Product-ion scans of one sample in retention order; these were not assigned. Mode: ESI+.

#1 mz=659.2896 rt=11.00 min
225.1220 449
544.2072 472
546.2047 746
546.7069 521
558.2222 639
567.2277 375
600.7495 1445
601.2509 1104
601.7518 507
602.7473 3921
603.2483 2418
603.7499 865
657.2906 2299
659.2891 10000

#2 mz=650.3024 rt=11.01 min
203.1407 778
440.1849 1985
440.6872 1345
537.2176 1836
537.7193 1337
547.2332 1704
547.7331 1388
591.7557 694
593.7595 5269
594.2610 4045
594.7625 1187
648.2981 1157
648.7998 1053
650.3021 10000

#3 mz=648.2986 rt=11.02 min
185.1300 1287
203.1400 2563
300.1926 1243
435.1930 1027
440.1848 6191
440.6872 2642
537.2181 2245
537.7184 1589
547.2324 4656
547.7335 2947
593.7601 10000
594.2613 6538
594.7629 1825
648.2984 3762

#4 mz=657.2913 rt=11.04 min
225.1218 1124
544.2071 1610
546.2050 2300
546.7052 1101
558.2234 1379
558.7240 1066
567.2275 1281
600.7491 5557
601.2502 3772
601.7523 1403
602.7471 8975
603.2479 5049
603.7499 1455
657.2913 10000

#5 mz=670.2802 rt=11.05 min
247.1038 967
440.1848 607
512.6721 743
557.1966 4075
557.6968 2590
558.1981 673
569.2132 3037
569.7169 1622
570.2165 778
613.7378 10000
614.2392 6724
614.7411 2311
667.2851 601
670.2796 8765

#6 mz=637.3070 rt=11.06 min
185.1292 2683
203.1403 10000
204.1442 1442
282.1462 1423
282.1808 1604
300.1919 9961
301.1942 2225
314.1731 1633
429.1945 2368
459.1289 5195
460.1330 1414
516.2643 1318
558.1985 2483
637.3085 1824

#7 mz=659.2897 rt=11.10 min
363.2141 10000
364.2176 2886
544.2073 1035
544.7101 897
546.2059 1178
558.2238 940
600.7498 3455
601.2513 2969
601.7527 1301
602.7472 5322
603.2482 2708
603.7498 1155
657.2917 5054
659.2892 9946

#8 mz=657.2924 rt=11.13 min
363.2140 4756
364.2167 1498
544.2069 1803
544.7087 704
546.2051 891
558.2220 901
558.7226 566
600.7487 6611
601.2507 4053
601.7527 1814
602.7470 4321
603.2476 2146
603.7492 728
657.2913 10000

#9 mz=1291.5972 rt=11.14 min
203.1381 172
226.9539 273
300.1934 226
399.2590 190
796.3287 287
797.3198 183
1178.5142 703
1179.5168 556
1180.5157 384
1182.5085 172
1291.5957 10000

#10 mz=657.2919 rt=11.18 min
225.1217 295
363.2154 594
544.2074 1879
544.7086 969
545.2116 392
546.7083 301
558.2235 594
600.7498 6177
601.2506 3838
601.7531 1558
602.2551 572
602.7475 1768
603.2491 947
657.2918 10000

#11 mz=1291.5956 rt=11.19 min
226.9524 179
300.1910 293
459.1302 162
558.2003 183
796.3256 300
857.3869 214
1065.4272 217
1178.5103 966
1179.5112 507
1180.5144 197
1291.5962 10000

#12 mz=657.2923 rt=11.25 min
315.1568 280
363.2141 1346
364.2175 540
508.6900 289
544.2074 1603
544.7088 764
545.2101 532
600.7493 5845
601.2514 3757
601.7521 1665
602.2562 502
602.7476 771
603.2498 292
657.2916 10000

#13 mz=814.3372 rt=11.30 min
334.1385 706
391.1935 1086
417.1201 521
421.2401 521
447.2180 627
504.2769 980
566.2145 424
600.7560 556
630.2134 1068
701.2535 10000
702.2588 4377
703.2557 1730
814.3381 9595

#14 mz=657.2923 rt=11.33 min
405.1760 170
508.6898 176
518.2566 229
544.2075 1835
544.7090 938
545.2119 348
565.2308 254
565.7322 220
600.7494 5786
601.2502 2979
601.7527 1440
602.2544 635
602.7518 418
657.2911 10000

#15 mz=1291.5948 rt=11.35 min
226.9511 342
399.2574 210
796.3228 315
797.3278 298
857.3804 237
1178.5138 679
1179.5167 377
1180.5160 328
1291.5967 10000

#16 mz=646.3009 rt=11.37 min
203.1395 3066
300.1916 2668
322.1375 2137
435.2207 1954
440.1847 10000
440.6860 4614
459.1280 2241
583.7762 2798
589.7577 1564
590.2589 2068
632.3034 3154
632.8046 1920
644.0093 2137
646.2996 2450

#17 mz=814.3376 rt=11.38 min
334.1363 656
391.1939 656
421.2422 596
504.2774 521
544.2077 499
600.7510 916
601.2520 558
630.2156 782
631.2188 462
657.2952 812
701.2549 9414
702.2558 3655
703.2580 677
814.3381 10000

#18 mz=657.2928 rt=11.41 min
405.1746 127
508.6890 183
518.2585 113
544.2071 1350
544.7094 741
545.2109 308
565.2312 219
565.7326 106
600.7502 5269
601.2514 3167
601.7534 1052
602.2561 384
602.7553 129
657.2922 10000

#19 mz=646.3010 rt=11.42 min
203.1401 2311
300.1929 2135
314.1706 2062
322.1374 2223
435.2205 2399
440.1848 10000
440.6868 4014
459.1290 1871
589.7586 2700
590.2599 1813
632.3031 2576
632.8042 2311
644.0098 1879
646.3007 2325

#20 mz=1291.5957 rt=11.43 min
300.1919 481
657.2899 308
796.3263 692
797.3368 341
1178.5148 643
1179.5159 427
1180.5157 292
1291.5958 10000

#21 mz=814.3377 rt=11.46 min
322.1739 244
334.1382 591
391.1943 492
417.1190 398
447.2202 408
504.2777 347
515.1506 267
601.2445 286
630.2164 567
631.2228 262
701.2537 8467
702.2569 3169
703.2588 675
814.3371 10000

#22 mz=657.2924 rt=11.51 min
313.1788 304
440.1833 511
440.6849 308
518.2557 274
544.2059 1927
544.7101 950
545.2072 481
545.7142 255
565.2278 345
600.7496 6865
601.2516 4199
601.7526 1382
602.2557 282
657.2909 10000

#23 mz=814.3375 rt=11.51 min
308.1576 289
334.1384 658
391.1956 614
417.1193 376
421.2398 360
447.2253 352
504.2789 404
505.2816 297
630.2147 685
631.2196 289
701.2543 7383
702.2565 3027
703.2593 749
814.3380 10000

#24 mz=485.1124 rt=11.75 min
174.9561 453
207.0329 1091
208.0337 943
209.0320 861
223.0649 1166
224.0634 1225
225.0620 706
281.0509 1284
282.0516 1299
283.0479 1833
284.0496 638
301.0591 386
355.0696 460
485.1115 10000

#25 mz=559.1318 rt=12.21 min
207.0339 497
223.0641 784
224.0650 274
225.0620 235
266.9991 728
267.9998 443
268.9978 540
281.0515 542
282.0516 257
283.0495 420
355.0702 452
356.0706 550
357.0679 627
559.1307 10000

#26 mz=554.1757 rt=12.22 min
207.0336 6411
223.0646 6279
224.0646 1469
225.0440 1268
266.9996 8350
268.0003 1736
268.9983 969
281.0514 7466
282.0523 1709
285.0092 995
341.0182 1017
355.0699 10000
356.0698 3081
357.0673 2080

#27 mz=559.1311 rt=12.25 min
207.0329 528
208.0329 495
223.0645 521
225.0607 347
266.9995 712
267.9983 423
268.9973 397
281.0508 688
282.0508 488
283.0485 387
355.0692 691
356.0694 729
357.0671 590
559.1306 10000

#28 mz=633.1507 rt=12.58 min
207.0335 473
223.0644 517
224.0661 217
266.9998 855
268.0005 271
268.9977 254
281.0518 504
282.0521 319
341.0179 309
343.0153 238
355.0700 1008
356.0708 643
357.0680 808
633.1499 10000

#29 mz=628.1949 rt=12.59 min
207.0335 2338
223.0647 3628
224.0648 627
266.9995 5068
267.9998 930
268.9973 735
281.0517 4590
282.0515 835
285.0098 787
341.0183 2852
342.0180 736
355.0702 10000
356.0704 2576
357.0678 1650

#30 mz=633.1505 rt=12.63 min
207.0331 553
223.0655 652
266.9993 991
268.0014 395
268.9979 338
281.0513 659
282.0515 274
283.0481 289
341.0178 314
343.0161 339
355.0700 1506
356.0703 947
357.0677 827
633.1492 10000

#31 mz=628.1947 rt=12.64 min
207.0336 2749
223.0642 4070
266.9996 5811
268.0001 1505
268.9984 1039
281.0515 5713
282.0512 946
283.0485 837
285.0087 942
341.0173 3567
342.0183 975
355.0694 10000
356.0704 2856
357.0678 2343

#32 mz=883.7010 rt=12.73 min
200.9533 552
226.9521 729
881.7056 3396
883.7011 10000

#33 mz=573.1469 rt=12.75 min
207.0333 569
223.0646 558
237.0797 1624
238.0799 876
239.0782 470
266.9995 623
268.0006 358
281.0508 1531
282.0517 774
283.0500 856
355.0695 623
356.0715 548
357.0666 968
573.1464 10000

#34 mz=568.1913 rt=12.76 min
147.0683 1621
207.0333 2358
223.0643 2908
237.0798 9624
238.0805 1705
266.9995 5264
281.0511 10000
282.0518 2455
283.0476 1514
299.0613 1302
326.9670 1224
341.0178 1976
355.0697 6543
356.0695 2416

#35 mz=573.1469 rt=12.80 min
207.0334 630
237.0801 1846
238.0802 667
239.0775 573
266.9996 753
268.9968 618
281.0511 1158
282.0511 1289
283.0492 676
301.2112 700
355.0696 610
356.0710 696
357.0670 684
573.1462 10000

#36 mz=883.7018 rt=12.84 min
200.9533 368
226.9506 412
301.2132 482
385.1845 482
411.1841 1085
412.1894 349
881.7036 2715
883.7001 10000

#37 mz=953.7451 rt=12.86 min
200.9530 723
226.9504 385
301.2123 514
336.9278 392
953.7453 10000

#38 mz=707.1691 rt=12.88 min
207.0331 301
223.0643 504
266.9993 558
267.9996 222
281.0511 650
282.0520 270
283.0494 218
341.0178 761
342.0182 492
343.0153 319
355.0695 1149
356.0703 734
357.0679 577
707.1685 10000

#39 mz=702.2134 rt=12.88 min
207.0336 1781
223.0645 3027
266.9995 3613
267.9994 715
281.0515 4431
282.0518 980
341.0177 5820
342.0182 1443
343.0151 870
355.0699 10000
356.0703 2593
357.0677 1333
371.1007 674
429.0881 1377

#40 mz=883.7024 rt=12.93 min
158.9654 364
200.9553 286
226.9528 432
336.9310 286
411.1925 269
649.2120 487
689.2443 874
690.2463 280
767.2839 560
768.2863 437
807.3180 790
808.3198 275
881.7045 3513
883.7004 10000

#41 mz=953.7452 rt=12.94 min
158.9653 428
226.9520 570
529.4240 327
530.4315 338
949.8235 264
953.7452 10000

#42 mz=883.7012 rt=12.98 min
200.9537 561
226.9498 489
352.9200 283
807.3165 307
881.6171 441
881.7046 3875
883.7008 10000

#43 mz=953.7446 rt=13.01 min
179.0016 337
226.9514 204
297.2984 348
529.4266 178
953.7445 10000

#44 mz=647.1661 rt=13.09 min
207.0335 323
223.0644 341
237.0802 1221
238.0810 471
266.9995 874
268.0005 432
281.0516 753
282.0518 466
341.0180 443
343.0167 294
355.0701 1621
356.0707 847
357.0680 786
647.1655 10000

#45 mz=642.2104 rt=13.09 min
207.0335 1259
221.0854 646
223.0643 1410
237.0803 6011
238.0803 963
266.9996 4150
267.9996 1088
281.0515 4307
282.0519 882
341.0175 2717
342.0188 594
355.0697 10000
356.0701 2391
357.0678 1458

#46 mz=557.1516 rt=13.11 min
207.0334 856
216.9418 804
223.0644 1033
224.0648 547
266.9996 1118
267.9998 1230
268.9977 774
281.0523 1124
282.0522 746
283.0479 989
355.0699 976
356.0706 779
357.0673 719
557.1519 10000

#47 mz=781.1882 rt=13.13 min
207.0336 234
223.0642 424
266.9995 548
281.0515 992
282.0516 364
283.0493 207
341.0172 975
342.0178 401
343.0155 321
355.0698 1730
356.0702 873
357.0677 671
429.0878 210
781.1873 10000

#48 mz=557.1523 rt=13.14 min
148.9563 1166
174.9547 1051
207.0336 1370
208.0358 1025
216.9421 3516
223.0632 1175
266.9993 1326
267.9993 1281
281.0512 1987
282.0520 1096
283.0474 1307
355.0704 1033
357.0675 1422
557.1517 10000

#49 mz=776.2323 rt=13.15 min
207.0336 1058
223.0648 1951
266.9992 2839
267.9999 652
281.0516 4578
282.0517 983
341.0178 4622
342.0183 1316
343.0154 824
355.0696 10000
356.0706 2710
357.0682 1490
371.1008 1203
429.0882 1339

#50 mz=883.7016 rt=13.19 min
158.9662 179
200.9524 205
226.9505 189
783.6950 269
881.7044 3069
883.7000 10000

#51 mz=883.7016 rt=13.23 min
158.9664 193
200.9546 220
226.9532 255
478.8798 158
881.7054 3433
883.7014 10000

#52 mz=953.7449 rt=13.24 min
179.0015 234
200.9536 217
226.9523 245
277.1480 153
297.2980 395
298.3025 342
311.3140 200
529.4279 239
530.4359 159
697.6220 147
951.8203 192
953.7463 10000

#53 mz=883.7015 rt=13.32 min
158.9653 286
183.0148 240
200.9518 290
226.9510 399
310.9258 173
329.2454 163
330.2456 183
413.2144 186
439.2128 213
529.4297 156
881.7049 3115
881.8455 160
883.7016 10000

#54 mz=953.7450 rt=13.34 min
158.9659 188
179.0048 144
200.9525 287
226.9516 328
297.2981 309
298.3014 201
439.2148 149
445.3343 130
529.4290 168
549.1965 132
953.7457 10000

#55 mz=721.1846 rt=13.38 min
237.0799 1257
238.0809 441
239.0780 311
266.9995 726
267.9995 374
281.0514 721
282.0515 346
341.0174 1316
342.0182 622
343.0153 589
355.0698 1285
356.0701 941
357.0682 815
721.1840 10000

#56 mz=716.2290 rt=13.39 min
147.0681 1082
207.0336 1458
223.0649 1192
237.0802 6343
238.0809 1270
266.9995 3704
281.0515 4297
341.0177 7373
342.0184 1980
343.0157 1199
355.0698 10000
356.0704 2708
357.0680 1810
429.0885 1874

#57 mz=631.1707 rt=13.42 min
207.0331 498
223.0645 535
266.9992 978
267.9991 525
268.9971 560
281.0510 1100
282.0519 407
283.0489 391
341.0179 565
342.0188 365
355.0696 1295
356.0702 975
357.0671 848
631.1702 10000

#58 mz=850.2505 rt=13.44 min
207.0326 1086
223.0638 1722
266.9991 2727
281.0511 5142
282.0525 1025
283.0483 976
341.0177 4719
342.0173 1425
343.0146 976
355.0695 10000
356.0695 3125
357.0675 1854
371.1016 1394
429.0872 2262

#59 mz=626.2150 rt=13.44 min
207.0329 3066
223.0645 3938
224.0649 795
266.9993 5220
267.9993 1108
281.0514 6011
282.0519 1687
283.0492 1046
285.0094 710
341.0174 4453
342.0176 997
355.0697 10000
356.0700 2981
357.0669 1440

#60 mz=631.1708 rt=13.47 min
207.0325 711
223.0638 614
224.0635 600
266.9995 1069
267.9991 798
281.0515 1422
282.0512 1030
341.0179 600
342.0181 701
343.0162 701
355.0688 1567
356.0699 1200
357.0671 1490
631.1697 10000

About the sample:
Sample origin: Streptomyces
Acquired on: Bruker maXis ESI Quadrupole TOF
Study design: Extracts of many Streptomyces strains, mostly insect-associated, were profiled by untargeted LC-MS metabolomics to compare chemical diversity. Each run is a different strain grown on agar, so the design is a strain survey without defined replicate groups.
Sample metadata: medium: YPM agar; extract: methanol, solid phase extraction; material: agar culture extract
